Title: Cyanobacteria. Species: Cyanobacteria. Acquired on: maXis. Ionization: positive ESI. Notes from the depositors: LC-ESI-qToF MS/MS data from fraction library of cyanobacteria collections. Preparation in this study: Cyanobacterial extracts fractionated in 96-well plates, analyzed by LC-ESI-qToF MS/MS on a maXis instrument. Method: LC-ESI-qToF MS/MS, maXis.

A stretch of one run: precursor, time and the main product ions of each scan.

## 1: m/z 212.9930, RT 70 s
194.9528;102 177.0092;81 176.0054;347 175.0094;71 173.9604;70 172.9669;78 165.9637;94 156.9711;75 149.9982;84 148.0060;80 147.0082;84 146.0066;999 143.9994;91 138.0155;70 137.0010;340 135.0524;274 134.9780;113 134.0114;77 129.0718;78 125.0092;75 117.0062;86 116.0039;427 115.9660;84 106.9983;144 106.9635;74 101.0080;126 97.9948;135 95.0487;75

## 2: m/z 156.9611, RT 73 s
155.1165;53 148.0075;70 147.0036;129 146.0071;503 145.9853;65 143.9782;113 142.9839;118 139.0065;74 138.0218;57 137.9978;89 137.0014;235 136.9374;55 134.9913;60 133.9793;60 125.0090;283 124.9693;63 117.0042;65 116.9767;103 116.9326;76 116.0043;999 108.9926;63 107.9966;61 106.9992;648 98.9955;146 98.8545;77 97.9934;297 90.9824;54 88.9483;71

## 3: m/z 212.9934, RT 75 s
211.1440;92 203.0953;77 197.1181;64 194.9869;61 176.0077;220 168.9902;80 164.0692;63 152.9893;73 149.0563;74 147.0048;217 146.0488;89 146.0070;999 144.8941;79 139.0979;77 137.9968;131 137.0013;467 136.9792;74 135.0518;306 134.9772;69 125.0092;156 120.9919;79 116.0043;273 115.9638;64 114.0535;58 108.9924;79 106.9982;169 98.9970;85 97.9916;73

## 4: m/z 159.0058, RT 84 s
159.0044;123 157.0608;51 153.9534;80 150.9993;63 147.0060;195 146.0065;637 143.9865;61 141.9580;91 138.0029;111 137.0001;322 136.0003;70 134.9786;51 130.1231;56 126.0071;73 125.9746;63 125.0080;103 118.0015;106 117.0042;108 116.9756;108 116.0039;999 113.9648;59 107.9973;102 106.9972;490 99.9896;54 97.9942;367 97.9690;55 96.0409;69 95.9707;56

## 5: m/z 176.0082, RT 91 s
158.9611;75 158.1249;65 158.0022;85 156.9618;166 154.9821;56 148.0057;53 147.0017;143 146.0060;541 140.1088;63 139.9510;57 139.0483;53 137.9970;149 137.0009;338 136.9789;53 134.9780;75 133.0245;59 132.0025;79 125.0096;216 117.9991;79 117.0043;107 116.0043;994 107.9957;108 107.0560;73 106.9982;999 101.0020;355 98.9887;62 97.9943;448 89.9816;56

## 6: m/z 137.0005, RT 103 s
134.9776;87 126.0080;67 125.0114;179 123.9997;62 118.0197;83 116.9733;53 116.0045;999 114.9842;61 113.0756;75 111.0802;57 109.0235;78 106.9988;240 106.8585;60 106.0146;67 97.9920;158

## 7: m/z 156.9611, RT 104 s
151.9938;79 148.0276;68 146.0056;229 142.9811;55 139.9594;55 138.0011;107 137.0816;67 137.0026;149 134.9738;61 134.9392;57 133.9792;195 133.0224;57 131.9983;58 126.0058;60 124.9720;123 119.9998;61 117.0007;150 116.9730;93 116.0043;999 115.9630;91 113.9684;61 109.9920;64 108.9923;52 107.9972;58 106.9970;395 99.9895;57 97.9935;204 97.9580;74

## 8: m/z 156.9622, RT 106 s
146.0080;292 145.9742;82 142.9813;63 141.9574;59 139.0579;70 138.9990;69 137.9953;67 137.0021;162 133.9804;81 133.0323;73 127.0335;84 126.0107;86 125.0088;176 123.9920;67 118.0046;103 117.9303;77 117.0024;132 116.9717;69 116.0034;999 115.9702;95 113.9633;103 108.9817;62 107.9937;69 106.9980;582 98.9910;135 97.9944;205 96.9971;63 95.9863;77

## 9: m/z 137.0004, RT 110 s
134.9761;83 134.9403;52 126.0057;109 125.0099;123 122.9701;78 121.0486;104 118.9555;69 117.9958;82 117.0007;104 116.0047;999 115.9682;71 108.9902;68 107.9910;69 107.0931;85 106.9993;347 99.9915;104 98.0978;69 97.9930;232 92.9280;71

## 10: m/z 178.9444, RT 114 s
162.9742;174 158.9660;54 150.0176;82 149.0951;66 146.9641;75 146.0054;69 140.9986;82 139.0156;107 138.9992;62 137.0001;74 125.0049;77 102.9972;130 101.0792;85 101.0032;999 100.0761;74

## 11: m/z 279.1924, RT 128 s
279.1917;999 277.1759;147 273.0559;80 263.1330;109 262.9554;88 262.0428;94 262.0009;78 258.8917;90 242.9345;111 238.8907;76 237.8796;96 236.9412;86 232.8506;88 221.0410;123 213.9612;90 213.9204;169 209.9768;88 203.1072;163 202.0821;193 201.0606;78 199.9530;96 195.9236;115 192.9871;102 191.0262;76 183.9112;80 177.0768;100 165.1261;102 164.0689;92

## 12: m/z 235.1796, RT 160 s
235.1795;999 219.0956;69 218.9728;72 218.0131;67 204.9315;55 203.1095;50 203.0499;55 202.9507;60 199.1549;60 198.9752;64 197.0567;51 194.0147;47 193.9288;46 191.0706;47 191.0019;50 187.0396;49 173.0850;59 172.0650;52 171.0691;53 165.9099;49 148.0643;54 143.0909;53 130.9987;51 123.0100;54 120.1134;58 114.0535;48 108.0429;49 91.1068;47

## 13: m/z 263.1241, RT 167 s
263.1251;603 261.1230;341 248.1416;912 247.0469;182 233.1182;196 224.9645;185 223.9566;200 211.0715;178 209.0810;174 208.1094;247 195.1018;480 190.0511;167 187.0911;323 187.0694;247 186.0876;999 186.0065;182 182.0440;174 181.0888;410 174.0941;178 168.9280;174 161.0266;189 157.1106;207 150.0989;240 138.0013;182 125.0180;185 121.0491;200 100.0748;196 82.1131;182

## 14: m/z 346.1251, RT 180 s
346.1262;999 344.1110;36 329.1754;68 307.1506;42 286.1128;35 285.1796;58 283.0995;36 279.1151;34 275.1985;44 275.0499;35 271.1129;39 269.0490;34 265.0968;38 260.0175;34 252.9129;37 250.1100;36 242.1632;34 230.0772;53 211.0631;36 199.0567;40 188.0755;36 179.0719;69 169.1004;38 169.0602;34 159.1180;35 148.1229;40 145.1003;43 109.1020;33

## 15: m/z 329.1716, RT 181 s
329.1726;999 327.2120;15 327.1599;61 327.1193;19 323.0713;13 312.1431;12 310.7837;14 293.1730;19 287.1248;13 269.1501;13 251.1750;21 251.1214;13 248.0478;12 244.0979;16 237.0827;12 227.0923;12 227.0683;21 225.0125;12 224.1773;12 222.0635;13 209.1014;14 207.1002;21 206.0789;14 193.1231;14 184.9658;12 167.1056;12 149.0985;13 137.0618;12

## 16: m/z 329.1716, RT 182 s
329.1718;999 327.2066;26 327.1588;118 326.1514;26 319.2758;17 312.2027;22 312.1394;18 307.1311;17 291.2022;17 287.1242;49 275.1785;18 262.9268;21 255.0919;17 254.0059;17 252.0809;19 249.1098;32 244.0953;19 227.1371;18 211.1497;26 205.0600;22 197.1327;19 189.1249;19 177.0903;17 172.1459;17 140.8403;17 134.0944;17 127.0738;18 109.0652;19

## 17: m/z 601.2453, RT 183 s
601.2454;999 544.6921;72 541.5703;106 495.7325;83 485.1934;77 458.2030;80 444.7316;72 430.7114;80 429.6834;95 412.1653;160 411.1592;112 382.1336;83 381.1265;80 375.2703;80 375.2201;80 371.1560;95 333.1983;80 314.1470;83 298.1084;72 276.1103;88 265.1097;73 229.1062;77 213.0639;78 189.0976;83 181.1204;85 155.0642;73 123.0475;96 105.0710;81

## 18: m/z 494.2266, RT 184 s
494.2264;999 492.2894;72 492.2048;108 488.3201;80 449.2849;82 443.1717;85 377.2046;79 351.2236;90 338.9195;90 331.1670;77 313.0826;72 309.9771;85 306.9604;97 303.1296;75 301.0919;73 292.1522;77 277.1599;85 274.1395;85 269.0815;79 256.1254;85 254.0473;70 237.0673;75 226.1754;75 224.1385;72 160.0785;92 149.0952;72 144.0902;94 110.0631;75

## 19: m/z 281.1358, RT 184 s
281.1358;999 279.1939;189 279.1017;56 279.0651;56 278.8686;56 265.0904;54 247.1285;56 241.0834;56 234.1088;56 231.9378;53 223.0926;80 219.1045;68 209.1157;60 202.1276;60 199.0925;74 193.0815;86 187.0314;68 176.0457;71 167.0476;55 163.0790;64 145.1009;95 144.9947;56 142.0808;105 123.1049;52 115.0504;53 109.0673;57 107.0830;57 104.9476;68

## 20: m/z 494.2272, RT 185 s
494.2292;999 492.2599;34 492.2130;56 492.0923;29 477.1517;30 475.2822;44 462.1589;34 439.2128;35 436.1345;29 426.0854;30 417.2249;37 412.1908;29 407.9789;30 366.1552;35 363.1438;29 357.3902;32 303.1089;29 256.1773;52 243.1429;30 235.0918;29 225.1648;29 194.1201;30 193.1010;38 184.1087;28 175.0764;35 169.0990;29 135.0897;39 105.0741;32

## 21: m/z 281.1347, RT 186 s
281.1358;999 279.1893;260 279.1611;169 279.1117;85 279.0385;85 268.1030;106 266.1197;99 263.1594;82 263.1270;146 261.1114;85 251.0930;119 246.1158;95 221.0326;99 215.1190;95 209.1964;100 205.1485;110 205.0173;93 204.1178;85 194.0872;110 193.0782;83 193.0152;82 178.0955;106 168.9903;93 167.0013;85 151.1535;82 149.0977;82 147.1115;89 139.0064;155

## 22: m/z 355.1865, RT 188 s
355.1870;999 353.2262;103 341.6698;68 338.1544;69 337.1514;66 332.3237;77 330.1285;79 311.1664;66 294.9248;75 283.1317;79 279.1876;87 273.1881;87 245.1147;96 244.1092;76 236.1612;80 226.9574;75 222.0695;68 214.1423;79 211.0950;68 207.1303;68 167.1085;92 147.1188;66 135.0828;134 127.1188;70 121.0313;69 118.0760;77 111.1202;79 109.0965;68

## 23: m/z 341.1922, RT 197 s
341.1945;999 339.2750;71 339.1902;290 331.2177;91 305.1892;66 299.1300;57 294.1424;59 291.1529;69 282.0822;58 280.8634;55 274.1725;55 271.1242;64 270.1436;77 269.1338;56 263.1224;87 256.9041;58 250.1067;65 240.9792;61 234.0695;64 227.1042;56 210.1445;59 205.8789;62 197.1321;62 161.0545;57 159.0778;65 145.0786;54 115.0077;58 114.0535;70

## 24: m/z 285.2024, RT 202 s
285.2027;999 279.1282;60 275.1696;80 265.1396;57 255.0825;77 245.1500;57 236.1427;57 235.1334;67 234.0979;61 233.0424;61 230.2102;60 227.0892;60 224.1474;65 224.0134;60 223.1889;61 223.1354;165 215.0722;81 211.1150;71 209.1116;83 206.1388;62 205.1326;55 189.1359;60 187.1207;55 181.1017;62 159.0803;68 151.1045;76 137.1051;65 105.0700;60

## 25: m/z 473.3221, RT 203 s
473.3212;999 471.3087;104 438.1911;81 438.1577;79 427.1786;74 415.7622;81 412.7443;91 409.0124;84 403.2440;84 401.1424;79 392.7542;81 390.9064;85 370.1673;76 367.2170;107 351.1470;77 345.0366;74 335.2141;73 335.1776;76 329.1055;84 307.0683;79 290.1246;73 283.8666;82 279.1680;121 255.1078;91 231.0836;73 165.0547;74 145.1049;91 105.0699;91

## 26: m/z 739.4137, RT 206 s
737.3831;61 736.3807;81 735.4340;61 735.3826;71 684.8249;67 643.1611;53 545.2123;67 517.1547;59 466.1935;63 466.0947;61 432.8577;65 423.2631;53 395.2035;52 394.1477;56 385.0142;58 383.2167;56 382.2047;151 381.2028;999 379.2444;77 363.1245;56 353.2255;56 304.2393;57 219.1396;57 207.0713;58 200.1053;64 175.1172;58 147.1162;65 135.1150;64

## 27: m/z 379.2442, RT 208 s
379.2443;999 377.2256;78 369.7578;24 360.2538;24 347.1546;28 345.0181;27 333.2109;29 329.0009;24 328.0197;27 320.0908;25 305.1809;27 304.2672;22 303.1329;24 303.0636;24 298.1772;26 289.1356;25 281.1002;27 269.9408;26 257.0252;24 244.7219;23 223.1384;25 222.0278;23 209.0178;25 206.1216;25 172.1250;25 153.0484;28 146.1016;26 96.9971;27

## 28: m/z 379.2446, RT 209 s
379.2456;999 377.2278;23 365.9099;11 356.3258;12 341.2023;13 341.1067;11 341.0295;12 339.1978;12 331.0944;11 328.3297;10 319.6671;11 319.0980;12 313.0909;11 301.9143;10 297.0886;10 278.0882;10 274.0405;11 270.1402;10 265.1680;11 260.7078;11 255.1142;12 223.1115;10 207.1070;12 195.1306;10 193.1201;10 157.0184;13 115.1336;10 109.1025;13

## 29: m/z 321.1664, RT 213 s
321.1672;999 314.9311;40 303.1646;62 299.0925;40 282.1461;38 275.1979;79 265.0842;38 265.0616;46 263.1822;36 261.0005;42 246.0815;65 245.0792;289 240.9915;109 240.9632;37 226.0978;42 209.1496;67 198.1060;36 181.1234;42 177.1261;38 153.0929;42 146.1091;44 137.0972;37 131.0842;42 127.0763;39 123.0852;38 110.1029;42 109.1007;45 97.1012;50

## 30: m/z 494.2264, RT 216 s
494.2273;999 492.2178;41 491.3445;28 491.2778;42 457.7533;25 441.1458;25 430.1208;25 424.2013;30 381.2080;25 373.1895;41 370.8756;24 338.1781;26 307.8361;24 301.1332;25 290.1924;29 288.9294;27 266.9016;28 248.9338;26 240.1231;23 239.0971;27 233.0362;29 224.1264;23 221.1418;25 204.1091;31 171.1315;29 125.0586;24 117.0573;23 109.1005;26

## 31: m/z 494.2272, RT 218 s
494.2289;999 492.3926;63 492.2575;64 492.2122;113 477.1908;65 450.1165;87 428.0473;53 427.1995;58 415.2230;50 412.3807;54 399.6558;68 387.1028;65 379.1826;57 361.1023;50 358.1770;66 351.2013;56 332.1349;58 317.1139;64 306.1276;59 296.1551;56 273.9749;53 246.8752;54 224.0730;54 221.1006;52 148.0884;61 137.0981;57 111.0467;56 105.0680;54

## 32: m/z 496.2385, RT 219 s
496.2381;999 494.2274;492 494.1651;66 482.3043;74 475.2968;64 459.2921;70 450.8514;64 440.6654;67 425.3296;64 424.9684;70 376.1886;83 372.3458;69 371.1523;67 355.9805;64 351.1638;66 347.1213;73 343.0984;113 310.1699;69 309.0807;67 288.9360;66 223.0700;66 216.0599;70 198.0582;77 187.1566;79 180.9598;67 161.0671;90 158.9623;82 135.0480;64

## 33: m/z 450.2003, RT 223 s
450.2006;999 448.2278;98 420.2091;45 389.1644;58 387.2702;54 382.2587;77 379.3909;69 379.2397;46 370.8870;49 364.8858;50 356.6597;54 346.9982;61 334.1575;60 331.1112;54 322.0553;57 313.1700;50 311.2427;48 302.0902;49 284.0707;46 278.2172;50 269.0907;55 243.0864;51 238.1191;60 213.0421;49 191.0207;50 165.0927;58 148.1171;55 138.0713;53

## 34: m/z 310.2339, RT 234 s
310.2365;999 308.2188;165 299.9809;67 292.2617;117 278.2444;54 278.2052;123 276.2042;66 275.1975;86 274.2559;51 267.2498;52 258.9017;59 257.2327;52 237.0183;50 210.0810;56 199.0987;50 196.0688;61 193.1275;62 179.1384;55 161.0595;52 157.1033;79 137.0165;52 133.0993;50 120.0828;50 109.1005;57 108.9987;52 106.0044;53 105.0679;95 93.0702;70

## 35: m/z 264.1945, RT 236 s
264.1961;999 262.1789;136 262.1207;28 246.9420;25 229.1876;32 207.1030;27 192.1176;29 191.1067;71 187.0832;36 186.0910;40 182.0727;27 181.1117;40 177.1258;37 165.1321;95 163.1166;56 161.0944;44 149.1317;32 149.0975;35 147.1193;77 143.0600;26 140.1421;32 139.9678;31 131.0878;44 121.1023;47 117.0625;26 109.0652;48 107.0838;56 98.9713;27

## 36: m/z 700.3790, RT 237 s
674.7234;57 659.8598;76 627.3994;70 607.7635;80 595.3545;56 587.2671;60 585.2960;57 575.2278;59 571.9434;57 564.6271;70 539.0766;86 536.8607;86 534.0651;63 533.2880;66 524.7960;66 496.0648;66 465.1586;68 439.1970;89 438.1952;315 437.1933;999 435.1757;59 345.4138;70 340.9119;63 286.1765;449 241.1667;62 226.9452;68 165.1237;62 115.0739;63

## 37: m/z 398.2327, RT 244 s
398.2320;999 388.1720;77 381.2512;56 381.1845;70 375.1812;75 374.1680;88 371.2247;75 367.2434;72 361.2341;66 360.2210;68 357.1903;90 347.3582;88 346.8354;102 323.2354;72 310.9166;79 284.8733;68 280.1663;66 273.2074;77 273.0857;70 260.2001;74 237.0088;66 213.0710;57 161.0922;65 151.0432;68 147.1451;66 131.0031;65 126.9660;106 109.1030;84

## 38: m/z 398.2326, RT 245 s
398.2330;999 396.2131;35 390.1315;31 379.6940;35 338.8936;33 322.9672;35 321.1456;37 319.1754;32 310.9133;46 306.8730;35 304.0727;47 303.7083;31 294.8423;31 288.9359;31 284.8835;40 283.9638;45 275.1123;45 264.2289;74 263.1236;40 244.8900;30 233.1608;31 233.0939;37 218.1126;31 214.1158;35 212.1109;34 206.1958;35 149.0611;37 133.0982;35

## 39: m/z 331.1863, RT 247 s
331.1870;999 329.2839;120 329.2421;75 329.1699;78 323.0740;52 315.1914;54 311.1386;52 299.1018;54 296.2379;67 291.1862;51 286.2284;69 285.9187;76 278.2404;53 268.1740;59 263.1264;54 253.1053;58 252.1120;70 251.1680;53 241.1972;60 232.0949;60 231.1135;55 228.0495;52 219.1069;56 204.7633;50 155.1135;62 150.1344;59 149.1289;51 109.1003;55

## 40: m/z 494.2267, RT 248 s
494.2253;999 492.2067;58 491.2821;38 479.2449;30 454.7295;33 444.8815;33 435.7643;31 430.2683;29 403.2955;34 402.4549;31 395.2540;38 379.8366;31 367.1321;35 359.2087;44 347.6656;33 314.8591;31 311.1266;35 294.2063;40 288.9180;60 278.2044;58 257.1202;33 250.9219;30 221.1176;31 197.0477;35 195.1107;38 189.0861;36 161.0060;37 119.0834;35

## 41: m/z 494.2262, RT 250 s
494.2270;999 492.2068;135 491.2533;30 472.7571;28 464.2745;32 461.7263;29 438.1326;32 432.8618;31 426.3849;33 420.8750;30 417.1024;34 406.1995;30 392.0050;32 383.8551;30 357.2007;45 349.2603;39 336.6732;28 333.1364;36 311.0712;32 307.1171;31 278.2143;30 261.1385;29 235.1319;29 223.8702;31 213.1790;35 202.9307;30 200.0236;32 135.0826;35

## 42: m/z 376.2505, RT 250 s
376.2521;183 359.2174;89 357.8904;83 351.1860;87 346.2231;103 345.2263;270 344.2239;999 302.1841;87 296.8553;87 283.8297;98 275.2081;89 271.0831;161 232.0134;81 220.9347;79 219.1706;172 218.0890;92 211.0860;78 208.1726;83 205.0600;79 189.1687;78 168.0909;78 159.9373;81 141.0198;85 138.0594;362 137.9990;78 121.0314;198 114.0576;109 109.0984;78

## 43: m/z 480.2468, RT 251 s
480.2487;999 478.3346;28 478.2790;28 478.2293;80 476.7688;26 461.2818;26 460.2308;28 459.3346;27 456.4219;29 454.1578;29 384.0190;32 382.8654;32 373.2333;30 368.1711;32 355.1359;25 344.1387;30 342.6708;32 330.8446;28 317.1741;26 313.2057;28 299.1333;26 290.1958;35 269.2054;27 219.1132;41 202.1178;30 188.9169;32 161.1327;25 159.0777;30

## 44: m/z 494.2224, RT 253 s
494.2211;616 492.2124;999 477.2423;80 472.2335;56 468.2541;59 454.7431;66 447.5058;57 441.2334;50 438.7201;68 420.8300;56 393.8355;50 388.8547;60 375.8717;55 375.1543;74 366.8812;63 362.0783;66 359.2049;51 305.6990;54 289.1422;54 289.0914;60 288.9234;108 276.2027;54 276.1333;51 267.0901;51 255.0981;75 240.9194;49 221.0885;54 163.0130;62

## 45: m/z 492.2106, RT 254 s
492.2119;999 489.2291;89 464.5321;93 461.2049;87 425.9947;89 412.8535;104 383.9995;87 380.1984;89 359.2097;85 349.1711;89 314.6763;102 312.1992;108 309.2346;114 290.9151;89 289.9281;85 288.9244;124 288.0782;179 280.9200;132 261.1837;93 258.1656;91 253.0140;91 247.1409;132 234.0217;85 229.0670;130 221.1034;87 207.1172;93 140.0690;87 105.0679;85

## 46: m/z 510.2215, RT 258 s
510.2205;999 481.2089;91 479.2706;85 479.2191;122 465.2097;85 464.2152;70 451.1341;70 448.5506;70 441.2918;80 421.0178;76 384.9788;78 350.8689;72 347.1988;70 313.2759;97 288.0939;74 286.1883;91 286.0840;81 233.0239;93 227.1099;111 204.0527;93 197.0480;74 176.0191;83 171.1157;93 159.1127;85 153.9162;93 148.1269;95 129.0671;85 121.0640;81

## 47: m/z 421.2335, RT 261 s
421.2348;999 405.2732;25 396.3754;33 393.2077;23 391.1423;34 384.2289;26 383.2186;22 379.1409;22 378.2060;27 376.1689;25 351.2194;23 349.1932;25 345.2693;23 341.0330;28 329.1747;27 322.0964;24 321.1027;24 300.9224;26 267.1351;42 263.1235;31 259.7476;29 249.1505;27 242.2991;24 233.2002;26 216.1095;26 209.1414;23 173.1002;24 150.0273;23

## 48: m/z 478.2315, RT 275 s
478.2339;999 476.3245;125 476.2673;75 476.2162;171 462.2658;75 459.7231;68 446.4376;66 444.1947;68 441.2548;63 432.8498;63 423.0055;90 401.2409;68 393.2239;71 386.1752;62 385.2410;68 384.0699;77 339.1614;65 338.2676;62 326.8997;68 317.2025;69 290.1112;78 280.2287;89 225.0722;77 224.0968;74 190.0376;65 166.1151;68 162.0538;111 102.0662;68

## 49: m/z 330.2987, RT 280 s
330.2978;999 317.1098;88 315.1563;80 312.1320;85 300.8912;78 293.2176;72 288.1107;88 283.2804;93 282.2776;112 272.9442;85 272.1194;68 270.8798;90 265.2430;125 264.2714;82 261.1351;178 254.2912;70 251.1903;70 251.1556;72 239.0508;73 237.2141;70 236.0995;82 214.9114;70 179.1035;75 158.9972;73 138.0579;70 112.0766;88 110.0984;70 109.1010;88

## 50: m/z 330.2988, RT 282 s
330.2993;999 328.2282;49 324.1483;49 312.2945;76 301.2876;58 301.0050;63 300.2860;108 296.2106;65 295.2847;59 267.2916;54 261.0996;72 260.9099;71 235.9496;66 232.1708;65 214.1009;49 213.8913;58 183.1158;49 181.0532;57 176.9868;48 169.0003;48 147.1157;51 142.0805;58 121.1055;53 118.0628;51 103.9953;53 102.0579;59 95.0874;57 93.0681;58

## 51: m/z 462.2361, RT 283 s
462.2367;999 460.3186;20 460.2456;15 446.1550;14 426.9929;17 424.9883;14 423.3609;16 404.8523;15 392.6748;17 375.0615;15 347.1541;13 343.1200;13 333.6594;18 320.2684;13 318.6747;18 277.1693;16 275.0526;13 264.0539;14 254.1261;14 231.0440;13 203.0524;13 202.0468;14 185.0144;13 184.1110;13 161.0896;15 151.0993;13 125.0646;15 101.0010;13
